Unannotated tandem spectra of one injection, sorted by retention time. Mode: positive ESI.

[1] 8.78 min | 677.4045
{"peaks": {"565.2452": 100,"121.0694": 54,"565.3118": 52,"282.1068": 46,"461.2965": 46,"404.9309": 45,"445.2866": 45,"566.2612": 40,"210.1126": 39,"271.1312": 39,"566.3464": 39,"167.1103": 38,"429.8448": 38,"133.0807": 37,"552.2382": 37,"567.3224": 37,"300.0729": 36,"463.2961": 36,"476.1832": 36,"170.9781": 35,"442.3232": 34,"538.2617": 34,"124.9960": 33,"187.0362": 33,"344.1039": 33,"341.1074": 33,"418.8878": 33,"214.1003": 32,"300.1005": 32,"345.0881": 32,"413.1772": 32,"446.2911": 32,"546.7387": 32,"647.2037": 32,"258.1673": 31,"266.0438": 31}}

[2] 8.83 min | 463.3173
{"peaks": {"242.2837": 100,"461.2404": 78,"168.9544": 73,"174.0751": 73,"283.1753": 68,"373.6723": 67,"461.3259": 67,"323.8518": 62,"142.1269": 60,"158.9684": 60,"316.2232": 60,"359.7566": 57,"283.0648": 56}}

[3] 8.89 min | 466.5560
{"peaks": {"463.3022": 100,"212.1279": 54,"273.0580": 52,"396.2527": 45,"201.1644": 43,"430.7942": 43,"463.7701": 43,"220.9323": 42,"265.9641": 41,"331.9995": 41,"222.0844": 39,"328.9392": 39,"242.2827": 38,"243.2904": 38,"335.9743": 37,"243.9395": 35,"329.2352": 35,"464.2890": 27}}

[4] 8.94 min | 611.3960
{"peaks": {"419.2760": 100,"499.2430": 55,"500.2416": 31,"420.2796": 24,"609.3592": 12,"500.3629": 11,"357.2375": 10,"226.9534": 10,"133.9821": 8,"474.1639": 8,"573.8582": 8,"327.2379": 8,"354.0880": 8,"365.1365": 8,"551.2642": 8,"399.2689": 8,"146.9826": 8,"187.1559": 8,"346.9055": 8,"355.2947": 8,"285.0070": 7,"310.3033": 7,"306.2679": 7,"421.2797": 7,"501.2434": 7,"405.0110": 7,"476.2721": 7,"401.9373": 7,"608.3759": 6,"251.0865": 6,"270.9936": 6,"608.6682": 6,"421.2084": 6,"548.7972": 6,"349.1254": 6,"501.4584": 6}}

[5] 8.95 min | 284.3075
{"peaks": {"275.0015": 100,"109.1059": 81,"149.1339": 78,"102.0928": 76,"241.0701": 76,"185.0142": 75,"195.9715": 70,"219.1819": 66}}

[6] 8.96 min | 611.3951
{"peaks": {"419.2752": 100,"499.2443": 82,"500.2466": 33,"420.2798": 32,"501.2510": 14,"609.2750": 14,"550.2490": 10,"584.3447": 9,"133.9774": 9,"481.2253": 9,"192.0163": 8,"579.2713": 8,"293.1570": 7,"609.4003": 7,"270.9738": 7,"546.2406": 7,"473.8863": 7,"609.5351": 7,"262.2565": 7,"463.2139": 7,"551.3123": 7,"315.0356": 7,"549.2584": 7,"430.2324": 6,"432.8449": 6,"478.2231": 6,"521.2471": 6,"226.9532": 6,"355.0919": 6,"534.2570": 6,"419.8248": 6,"422.2787": 6,"477.2267": 6,"147.9914": 6,"307.9101": 6,"403.2626": 6}}

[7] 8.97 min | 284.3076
{"peaks": {"198.9072": 100,"260.0954": 96,"265.2523": 84,"102.0968": 78,"262.0728": 78,"116.9665": 74,"140.9173": 72,"247.2433": 68,"282.2772": 66}}

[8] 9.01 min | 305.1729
{"peaks": {"303.1079": 100,"150.1439": 84,"115.0759": 79,"253.0355": 70,"260.8886": 68,"250.1160": 67,"149.0341": 63,"253.8782": 62,"303.2280": 62,"210.9580": 56}}

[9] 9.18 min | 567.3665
{"peaks": {"375.2495": 100,"455.2129": 48,"226.9536": 34,"565.3312": 29,"376.2588": 29,"550.5153": 28,"430.9049": 26,"362.9216": 22,"294.9336": 18,"456.2197": 17,"317.0233": 13,"441.1848": 13,"264.2743": 11,"162.9738": 11,"291.1092": 11,"552.5178": 11,"230.0542": 10,"377.2812": 10,"129.9904": 10,"369.1393": 10,"547.3102": 10,"565.5406": 10,"185.0951": 9,"238.8256": 9,"329.0685": 9,"438.2056": 9,"453.2408": 9,"532.5104": 9,"565.4129": 9,"158.9572": 6}}

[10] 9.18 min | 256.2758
{"peaks": {"97.0985": 100,"98.0952": 92,"238.2632": 90,"107.9634": 83,"95.0815": 75,"218.2221": 75,"167.0791": 73,"210.2305": 73}}

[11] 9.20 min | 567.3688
{"peaks": {"375.2501": 100,"455.2156": 54,"456.2177": 51,"376.2543": 27,"227.9524": 23,"457.2223": 22,"226.9529": 18,"264.2671": 11,"565.3646": 11,"146.9835": 10,"215.1261": 9,"249.1021": 9,"290.8512": 9,"280.8961": 9,"561.7755": 9,"158.9678": 8,"294.9354": 8,"449.8159": 8,"266.2836": 8,"360.9464": 8,"247.2071": 8,"268.7800": 8,"432.8693": 8,"362.9254": 8,"551.5408": 8,"295.0164": 7,"552.5179": 7,"411.1081": 7,"565.4130": 7,"503.7818": 7,"494.6852": 7,"128.1389": 6,"159.9698": 6,"330.0801": 6,"491.0538": 6,"296.1386": 6}}

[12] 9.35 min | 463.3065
{"peaks": {"461.2535": 100,"431.7748": 98,"190.9204": 89,"393.2201": 89,"155.1469": 87,"407.2123": 84,"425.2938": 82,"265.9950": 80,"242.2843": 78,"135.1176": 76,"385.2309": 76,"394.2315": 73,"461.3138": 53}}

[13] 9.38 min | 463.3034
{"peaks": {"393.2116": 100,"147.0801": 93,"461.2985": 91,"416.9673": 89,"318.3145": 82,"432.1123": 79,"447.3844": 75,"396.9220": 70,"227.1211": 66,"255.9720": 66,"459.7802": 64,"226.9486": 63,"242.2794": 63,"341.2100": 63,"425.1541": 63}}

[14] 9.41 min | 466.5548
{"peaks": {"464.3072": 100,"399.1539": 98,"163.0301": 96,"214.2549": 95,"165.0128": 91,"242.2922": 87,"463.1794": 85,"174.9509": 80,"463.7800": 80,"243.2937": 78,"464.1692": 78,"226.9536": 71,"158.9626": 69,"463.2920": 62}}

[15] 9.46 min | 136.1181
{"peaks": {"121.0881": 100,"122.0897": 21,"94.0850": 21,"120.0810": 20,"115.9593": 17,"104.9251": 16,"134.0696": 16,"134.0949": 13}}

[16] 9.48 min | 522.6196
{"peaks": {"331.2212": 100,"519.3166": 87,"411.1961": 62,"212.1601": 52,"270.3082": 50,"164.9976": 45,"516.4572": 45,"108.1127": 41,"377.2322": 41,"189.0502": 40,"490.3104": 39,"519.1514": 37,"112.0502": 36,"444.2469": 36,"445.3044": 36,"519.1106": 35,"412.1976": 33,"332.2247": 31}}

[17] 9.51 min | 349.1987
{"peaks": {"346.3133": 100,"300.6770": 80,"318.1627": 75,"249.0385": 74,"305.9724": 74,"339.2582": 74,"218.1695": 71,"347.1334": 69,"281.1472": 65,"317.1803": 65,"347.1921": 63,"283.2834": 58,"242.2813": 54,"331.3115": 54,"341.3028": 54,"347.2202": 54}}

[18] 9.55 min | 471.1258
{"peaks": {"172.1151": 100,"469.2884": 73,"116.0528": 67,"468.5460": 51,"173.1202": 40,"469.3857": 37,"265.9614": 35,"469.0306": 32,"286.0341": 31,"388.7587": 30,"232.1300": 25,"365.1292": 25,"290.0448": 24,"416.4400": 24,"407.7712": 23,"134.0928": 22,"200.8938": 22,"299.9939": 22,"388.2527": 22,"395.1603": 22,"116.0816": 21,"174.1044": 21,"340.1675": 20,"398.3552": 20,"394.8243": 20,"427.3158": 19,"469.2198": 19,"182.8904": 19,"196.9506": 18,"263.8706": 18,"298.1975": 18,"128.1437": 18,"309.2039": 17}}

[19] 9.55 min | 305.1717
{"peaks": {"303.1460": 100,"283.1391": 94,"239.1708": 92,"207.8518": 81,"291.2458": 79,"182.9011": 67,"303.1870": 67}}

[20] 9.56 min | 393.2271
{"peaks": {"390.2589": 100,"173.0793": 82,"353.2874": 73,"168.0068": 68,"371.6756": 68,"308.8820": 64,"203.1451": 58,"390.1685": 58,"277.1276": 53}}

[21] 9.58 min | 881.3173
{"peaks": {"471.1057": 100,"473.1017": 65,"472.1065": 34,"475.0994": 14,"474.1065": 14,"172.1164": 13,"286.0320": 11,"476.0961": 10,"226.9482": 5,"116.0546": 5,"174.9404": 4,"336.9273": 4,"473.3934": 4,"165.0129": 4,"256.9668": 4}}

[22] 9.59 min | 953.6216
{"peaks": {"226.9492": 100,"659.3562": 85,"697.3381": 52,"362.9283": 51,"500.3589": 50,"317.2120": 48,"129.9839": 47,"158.9651": 45,"195.0979": 44,"340.9351": 44,"197.9741": 42,"407.9361": 41,"107.9658": 40,"256.9572": 40,"330.9347": 40,"351.1476": 40,"357.1654": 40,"561.9374": 40,"640.2976": 40,"914.5575": 40,"320.8611": 39,"888.8224": 39,"430.9124": 37,"584.5092": 37,"468.9618": 36,"718.8220": 36,"816.4854": 36,"601.0540": 35,"839.8375": 35,"132.9867": 34,"416.1803": 34,"591.4865": 34,"902.3241": 34,"903.4524": 34,"951.5782": 34,"559.8497": 33}}

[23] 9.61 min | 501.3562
{"peaks": {"263.0679": 100,"226.9503": 31,"165.0889": 28,"499.4106": 19,"283.2660": 12,"389.2084": 12,"333.1256": 11,"388.8491": 11,"333.2438": 10,"166.0931": 10,"186.1120": 9,"210.1472": 9,"266.0664": 9,"499.3664": 9,"147.0778": 9,"291.2395": 9,"374.2845": 9,"247.2074": 9,"431.1163": 8,"493.5225": 8,"94.1294": 8,"264.0715": 8,"320.8591": 8,"457.1388": 8,"357.1424": 8,"336.0653": 8,"499.2852": 6,"501.3495": 6}}

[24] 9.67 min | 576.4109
{"peaks": {"573.3255": 100,"262.2529": 98,"565.3890": 93,"190.7964": 89,"252.8770": 88,"562.5209": 88,"288.9199": 70,"243.9483": 69,"166.0954": 66,"571.2238": 65,"226.9459": 61,"573.4006": 55,"533.9388": 54,"573.9081": 54,"380.2825": 52,"469.2921": 52,"223.1290": 49,"224.9816": 49,"573.3703": 49,"573.5585": 49,"251.1995": 48,"556.4724": 48,"485.3466": 47,"540.3447": 47,"573.8521": 47,"262.8687": 46,"442.8748": 46,"486.8646": 46,"257.1031": 45,"297.2455": 45,"557.5197": 45,"574.2949": 45,"437.1855": 43}}

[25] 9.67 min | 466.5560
{"peaks": {"463.7844": 100,"464.3115": 74,"463.2981": 70,"265.9069": 57,"359.2469": 55,"425.1577": 45,"242.2922": 42,"264.1349": 42,"337.9680": 42,"228.9568": 40,"200.9496": 39,"243.2899": 38,"379.2277": 38,"226.9469": 37,"265.9686": 36,"284.8518": 36}}

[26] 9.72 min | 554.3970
{"peaks": {"551.3565": 100,"551.8975": 67,"552.8909": 60,"552.3637": 57,"551.8278": 56,"232.1290": 54,"543.8814": 49,"552.3199": 49,"552.6458": 48,"543.3823": 40,"254.1440": 38,"352.8920": 35,"425.3828": 35,"284.9086": 33,"538.5192": 33,"119.0500": 31,"468.8605": 30,"485.7921": 30,"485.8723": 29,"417.2345": 28,"499.2490": 28,"532.0776": 28,"226.9466": 27,"417.7387": 27,"522.4367": 27,"522.7733": 26,"221.1416": 25,"296.3401": 25,"313.1093": 25,"117.0910": 25,"349.1874": 25,"446.3232": 25,"448.4150": 24,"551.1613": 24}}

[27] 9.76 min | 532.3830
{"peaks": {"421.2377": 100,"529.8805": 96,"529.8256": 78,"529.3351": 74,"303.0917": 68,"264.9313": 64,"298.1649": 63,"529.4546": 63,"388.1564": 61,"226.9544": 60,"396.2310": 60,"117.0865": 57,"469.2909": 57,"362.9199": 56,"402.7935": 56,"464.2008": 56,"507.3103": 56,"128.9507": 55,"232.1286": 54,"471.8022": 54,"481.2508": 54,"530.3267": 54,"521.3813": 53,"395.7180": 51,"327.0564": 50,"530.2883": 49,"336.2531": 48,"526.3046": 48,"521.8721": 44,"530.3748": 43,"529.4075": 39}}

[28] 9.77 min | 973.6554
{"peaks": {"226.9526": 100,"359.0952": 57,"731.3799": 49,"732.3825": 43,"245.2267": 41,"463.1354": 41,"829.4979": 40,"654.6006": 39,"659.3559": 38,"955.5962": 38,"660.3685": 34,"575.2634": 32,"838.8423": 32,"525.3076": 31,"787.4415": 30,"413.2318": 29,"533.0642": 27,"656.2888": 26,"661.3145": 26,"362.9243": 26,"442.8695": 25,"257.0673": 24,"395.3363": 24,"803.4496": 24,"320.1194": 23,"582.3573": 23,"768.8044": 23,"228.9532": 23,"355.1092": 23,"519.2706": 23,"633.2639": 23,"956.5972": 23,"648.3148": 22,"812.5790": 22,"573.1834": 22,"619.2470": 22}}

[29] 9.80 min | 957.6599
{"peaks": {"659.3619": 100,"226.9501": 68,"522.6049": 48,"953.5841": 48,"315.9746": 38,"397.2180": 38,"265.9583": 37,"859.8633": 33,"158.9668": 31,"166.8987": 31,"561.5051": 31,"580.8123": 30,"703.5063": 30,"305.9601": 29,"331.2552": 29,"674.8674": 29,"701.3778": 29,"886.7957": 29,"430.9080": 28,"460.9313": 28,"547.1598": 28,"717.5648": 28,"796.5563": 28,"365.1083": 27,"748.9831": 27,"934.7075": 27,"200.9548": 26,"598.2390": 26,"604.3138": 26,"634.8625": 26,"621.0998": 25,"243.1776": 24,"795.5896": 24,"822.8217": 24,"362.9234": 23,"660.3556": 21}}

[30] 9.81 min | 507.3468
{"peaks": {"373.2185": 100,"437.2412": 65,"320.1053": 56,"392.3155": 55,"232.1287": 53,"443.2802": 51,"505.2867": 47,"292.7369": 44,"402.2986": 41,"439.2715": 40,"210.1175": 39,"481.2640": 39,"498.2841": 39,"505.2151": 39,"378.2819": 37,"499.8577": 36,"276.1630": 35,"336.2573": 35,"499.3551": 35,"216.0897": 34,"391.1930": 34,"436.8642": 34,"440.2730": 34,"504.8529": 34,"505.4107": 34,"234.8928": 34,"288.9260": 34,"305.1775": 34,"374.7181": 34,"418.3526": 34,"205.1028": 32,"372.1571": 32,"337.8575": 31,"301.1791": 30,"505.2509": 30}}

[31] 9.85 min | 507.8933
{"peaks": {"499.3529": 100,"437.2316": 77,"133.0870": 76,"439.2382": 66,"499.8571": 64,"247.2096": 60,"383.0301": 56,"371.2365": 54,"234.9996": 53,"373.2290": 53,"470.2097": 52,"188.1064": 49,"374.8877": 48,"448.2082": 48,"381.7927": 47,"503.5974": 45,"197.2234": 44,"277.8720": 44,"439.1381": 43,"444.7310": 43,"500.3741": 43,"506.2709": 43,"155.0076": 42,"261.0935": 42,"333.1775": 42,"438.2462": 42,"447.2145": 42}}

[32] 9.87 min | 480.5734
{"peaks": {"441.3064": 100,"478.3151": 100,"298.1892": 93,"474.3007": 87,"415.0950": 84,"149.0215": 82,"413.9444": 82,"340.2099": 80,"448.2799": 79,"300.8513": 72,"387.1068": 72,"478.1939": 72,"96.9983": 69,"230.8663": 69,"477.3164": 69,"256.3024": 67,"464.3813": 57,"424.9032": 49}}

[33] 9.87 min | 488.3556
{"peaks": {"485.2785": 100,"485.3545": 79,"351.1955": 76,"485.7845": 72,"261.1225": 60,"216.0898": 57,"276.1631": 57,"188.1010": 56,"486.7759": 52,"352.8856": 49,"485.3940": 48,"358.2739": 47,"448.3052": 46,"311.2913": 45,"289.0818": 44,"486.2844": 44,"307.1727": 43,"473.8067": 43,"481.2512": 43,"193.1202": 42,"282.9369": 42,"478.3352": 42,"481.2817": 42,"307.1204": 41,"385.8042": 41,"404.3169": 41,"376.8206": 40,"361.1081": 38,"477.3413": 37}}

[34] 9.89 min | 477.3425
{"peaks": {"475.3704": 100,"475.4236": 99,"474.3531": 82,"166.0925": 79,"109.1013": 77,"366.1948": 65,"274.2122": 60,"475.2631": 60,"365.3921": 59,"407.1747": 59,"413.3089": 58,"411.0990": 56,"474.8117": 56,"153.0590": 55,"471.3150": 55,"359.2952": 54,"469.2652": 51,"119.0868": 50,"256.2991": 50,"183.1371": 49,"349.1573": 49,"373.1828": 49,"339.2159": 47,"393.8463": 46,"270.9748": 42,"475.1068": 37,"475.6684": 35}}

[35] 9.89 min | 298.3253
{"peaks": {"227.9578": 100,"265.1736": 100,"161.0232": 85,"184.8905": 75}}

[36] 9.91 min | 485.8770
{"peaks": {"483.3661": 100,"416.2349": 96,"483.5693": 96,"484.2985": 91,"188.0982": 90,"442.3004": 90,"352.2051": 84,"430.2473": 79,"483.2610": 78,"475.3672": 76,"270.8647": 71,"158.9643": 69,"226.9494": 69,"395.2297": 69,"319.1341": 67,"447.2482": 67,"465.2134": 66,"477.9652": 66,"340.7054": 64,"441.9698": 62,"211.1254": 60,"254.9438": 60,"277.1759": 60,"436.7270": 60,"437.2470": 60,"477.3343": 60,"482.5579": 50}}

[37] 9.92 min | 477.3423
{"peaks": {"270.9824": 100,"474.7921": 98,"153.0592": 90,"226.9622": 90,"397.8367": 84,"445.3603": 81,"219.0482": 77,"313.0101": 73,"411.1188": 69,"475.7956": 69,"221.1442": 68,"420.2267": 65,"459.2664": 65,"475.0963": 65,"475.3635": 65,"135.0037": 60,"174.1060": 58,"475.2967": 58,"270.3113": 56,"291.2237": 56,"441.2591": 56}}

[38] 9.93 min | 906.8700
{"peaks": {"226.9505": 100,"362.9293": 88,"904.5869": 80,"158.9633": 57,"634.8770": 53,"903.6053": 51,"903.5492": 44,"770.8503": 35,"424.9021": 34,"284.2636": 33,"836.5140": 33,"478.3347": 32,"702.8796": 32,"904.7599": 32,"327.2543": 31,"596.1039": 31,"474.0965": 31,"519.1163": 31,"838.8408": 31,"566.8878": 29,"624.1481": 29,"447.8919": 29,"221.1383": 28,"436.8556": 28,"658.1710": 28,"440.1516": 27,"839.4936": 27,"404.9128": 27,"636.8893": 27,"772.8513": 27,"294.9388": 26,"418.9631": 26,"488.8850": 26,"704.8548": 26,"837.4985": 26,"523.2821": 25}}

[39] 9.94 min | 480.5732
{"peaks": {"165.1680": 100,"180.9516": 87,"344.8797": 87,"189.1203": 85,"245.0805": 85,"346.1817": 84,"442.2968": 80,"478.3184": 78,"226.9585": 75,"315.0945": 71,"311.1930": 69,"475.0940": 69,"301.9083": 67,"477.3212": 62,"441.2968": 49}}

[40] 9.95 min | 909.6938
{"peaks": {"226.9514": 100,"362.9264": 80,"498.8963": 57,"566.9037": 44,"320.9283": 38,"430.9535": 37,"265.9810": 37,"423.0014": 37,"704.7816": 35,"907.5734": 33,"725.0899": 32,"891.9113": 31,"556.1569": 30,"263.2232": 29,"346.2336": 29,"393.3766": 29,"411.1515": 29,"216.9214": 28,"576.8771": 28,"769.4066": 28,"783.4011": 28,"840.8831": 28,"573.0266": 27,"760.4030": 27,"841.5988": 27,"845.9049": 27,"423.2961": 27,"526.1452": 27,"575.4824": 27,"906.6137": 27,"158.9743": 25,"239.9673": 25,"243.9509": 25,"297.9830": 25,"704.8819": 25,"770.8461": 25}}

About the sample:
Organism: Cyanobacteria
Acquired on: maXis
Preparation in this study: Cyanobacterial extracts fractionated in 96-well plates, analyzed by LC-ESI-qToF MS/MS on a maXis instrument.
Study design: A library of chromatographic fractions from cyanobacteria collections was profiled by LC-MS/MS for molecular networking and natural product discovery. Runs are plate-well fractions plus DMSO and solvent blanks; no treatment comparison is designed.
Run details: method: LC-ESI-qToF MS/MS, maXis
Study: Cyanobacteria
MassIVE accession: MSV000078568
